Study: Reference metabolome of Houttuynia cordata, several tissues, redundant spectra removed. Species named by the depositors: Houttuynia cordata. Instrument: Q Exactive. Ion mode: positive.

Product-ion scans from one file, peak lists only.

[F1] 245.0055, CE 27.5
big peaks, above 50% of base peak | 245.006, 104.107, 70.920, 70.066
mid-size peaks, 10-50% | 220.955, 70.917

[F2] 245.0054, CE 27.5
big peaks, above 50% of base peak | 245.007, 119.019, 111.045, 84.045, 70.972, 69.034, 67.055
mid-size peaks, 10-50% | 227.102, 199.146, 129.054, 70.066, 68.940

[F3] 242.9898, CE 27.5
big peaks, above 50% of base peak | 242.989
mid-size peaks, 10-50% | 220.252, 129.102, 112.051, 110.072, 87.108, 71.050, 70.066

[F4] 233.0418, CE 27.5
big peaks, above 50% of base peak | 233.042, 72.081
mid-size peaks, 10-50% | 216.779, 211.791, 86.097

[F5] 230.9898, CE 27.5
big peaks, above 50% of base peak | 230.991, 216.042, 70.066
mid-size peaks, 10-50% | 55.085

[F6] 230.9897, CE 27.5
big peaks, above 50% of base peak | 69.884
mid-size peaks, 10-50% | 230.990, 121.170, 106.702, 71.222, 68.463, 67.889, 63.313, 51.726

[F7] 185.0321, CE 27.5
big peaks, above 50% of base peak | 180.456, 167.022, 75.766, 71.643

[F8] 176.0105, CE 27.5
big peaks, above 50% of base peak | 132.021
mid-size peaks, 10-50% | 176.011
